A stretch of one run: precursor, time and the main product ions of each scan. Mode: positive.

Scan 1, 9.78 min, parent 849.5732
strong (>30%): 849.5748
medium (5-30%): 337.1032 845.5870 847.0948 847.5906
weak (<5%): 806.5274 826.5658 827.0730 845.0701 846.5699

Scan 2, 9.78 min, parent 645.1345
strong (>30%): 81.0316 117.0905 267.1756 302.2082 389.2529 438.2898 447.2914 505.3333 563.3726 621.4182

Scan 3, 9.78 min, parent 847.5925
strong (>30%): 799.0540 826.5716 827.0720 843.2418 843.5552 844.0568 844.5637 845.0801 845.5904 847.5825

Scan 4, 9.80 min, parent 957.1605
strong (>30%): 87.0441 117.0892 505.3354 563.3826 621.4152 679.4561 795.5442 853.5829 937.1329 957.1653

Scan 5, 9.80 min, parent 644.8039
strong (>30%): 117.0928 175.1325 186.1239 247.8286 267.1785 273.1829 286.8621 447.2946 467.3132 621.4218

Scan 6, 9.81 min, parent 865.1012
strong (>30%): 860.9176 861.5923 862.1196 863.5749 865.0951
medium (5-30%): 365.1378 861.2457 862.5455 862.6252 863.1152

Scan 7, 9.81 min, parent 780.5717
strong (>30%): 87.0440 99.0806 175.1334 389.2581 438.2868 447.2939 467.3087 496.3383 505.3363 737.4999

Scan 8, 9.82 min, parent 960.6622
strong (>30%): 960.6646
medium (5-30%): 957.1639 957.6652 958.1844 958.6862
weak (<5%): 87.0442 563.3804 737.5046 936.6470 937.1404

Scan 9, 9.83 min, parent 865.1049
strong (>30%): 860.9243 861.2606 865.1033
medium (5-30%): 841.5740 841.9113 860.5720 861.6061 862.1370 862.6138 863.5892

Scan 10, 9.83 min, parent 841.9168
strong (>30%): 841.9197
medium (5-30%): 337.1087 467.3102 783.5423 783.8722 784.2065 784.5501 795.5508 839.9343 840.2679

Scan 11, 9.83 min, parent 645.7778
strong (>30%): 87.0437 99.0807 117.0933 186.1252 267.1798 305.8747 337.1045 409.2684 447.2930 563.3741

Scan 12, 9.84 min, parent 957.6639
strong (>30%): 87.0441 175.1324 679.4626 795.5466 853.5820 936.6414 937.1413 937.6393 955.7158 957.6647

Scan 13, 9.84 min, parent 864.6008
strong (>30%): 864.5968
medium (5-30%): 190.9029 337.1104 860.2327 860.5930 860.9333 861.2449 861.6004 862.1320 862.6270

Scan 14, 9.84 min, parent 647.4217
strong (>30%): 337.1054 647.4305
medium (5-30%): 87.0442 117.0907 247.8357 267.1822 305.8697 389.2506 505.3330 622.4219

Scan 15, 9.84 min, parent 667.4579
strong (>30%): 667.4562
medium (5-30%): 81.0300 87.0405 186.1260 306.2045 337.1054 648.7754 649.4490 664.4681 665.4512

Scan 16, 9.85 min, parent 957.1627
strong (>30%): 87.0451 937.1372 957.1671
medium (5-30%): 117.0905 621.4205 737.5018 936.6298 937.6391 954.6647 955.1841

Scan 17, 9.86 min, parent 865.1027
strong (>30%): 865.0994
medium (5-30%): 157.1237 860.9152 861.2589 861.6017 861.9265 862.1241 862.6272 863.0867 863.5802

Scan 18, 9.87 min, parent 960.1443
strong (>30%): 957.6657 960.1437
medium (5-30%): 87.0437 937.1411 957.1639 958.1821
weak (<5%): 795.5497 936.6489 937.6481 958.0434

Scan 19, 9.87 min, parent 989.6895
strong (>30%): 989.6877
medium (5-30%): 87.0424 123.0520 853.5960 907.9285 961.2083 986.6940 987.2062 987.6954
weak (<5%): 334.4103

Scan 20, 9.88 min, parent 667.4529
strong (>30%): 667.4545
medium (5-30%): 186.1254 247.8287 286.8586 325.2179 665.8063
weak (<5%): 117.0923 175.1362 505.3293 665.1229

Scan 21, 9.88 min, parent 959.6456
strong (>30%): 959.6415
medium (5-30%): 87.0430 936.6316 937.1360 937.6404 955.6824 957.1624 957.6630
weak (<5%): 621.4186 957.3127

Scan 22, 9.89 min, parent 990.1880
strong (>30%): 990.1885
medium (5-30%): 987.2305 987.6622 987.7192 988.1873 988.6777
weak (<5%): 175.1319 986.2063 986.6835 987.6210

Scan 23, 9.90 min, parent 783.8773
strong (>30%): 783.8745
medium (5-30%): 781.8867 782.2225
weak (<5%): 99.0802 101.0981 117.0921 175.1343 186.1249 383.2616 496.3287

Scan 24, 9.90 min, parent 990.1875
strong (>30%): 990.1848
medium (5-30%): 960.6435 986.1882 986.6935 987.2040 987.7138 988.2156 988.6807
weak (<5%): 337.1069 793.5321

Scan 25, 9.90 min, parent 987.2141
strong (>30%): 987.2130
medium (5-30%): 87.0449 115.0754 117.0911 175.1310 233.1639 389.2506 679.4581 853.5940 985.2462

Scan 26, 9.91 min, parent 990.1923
strong (>30%): 990.1924
medium (5-30%): 987.2122 987.7112 988.2153 988.6832
weak (<5%): 117.0909 233.1771 621.4142 986.1913 986.6874

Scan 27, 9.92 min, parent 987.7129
strong (>30%): 117.0904 901.5934 987.7145
medium (5-30%): 87.0428 331.2362 563.3727 679.4556 737.5038 853.5754 984.7263

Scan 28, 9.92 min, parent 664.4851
strong (>30%): 81.0315 99.0793 117.0923 175.1338 186.1268 215.1488 302.2085 389.2616 447.2927 505.3424

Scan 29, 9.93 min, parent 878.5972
strong (>30%): 876.6136 878.5998
medium (5-30%): 821.9385 855.6097 856.0928 874.5897 875.1279 875.5911 875.6360 876.1287

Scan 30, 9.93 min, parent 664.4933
strong (>30%): 117.0916 175.1329 215.1494 233.1756 380.2489 389.2505 409.2734 447.3015 563.3727 621.4204

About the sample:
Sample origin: Homo sapiens
Instrument: maXis
Study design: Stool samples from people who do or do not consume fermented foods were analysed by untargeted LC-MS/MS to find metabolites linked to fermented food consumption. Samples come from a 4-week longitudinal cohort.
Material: feces
Study: Danone fermentation study
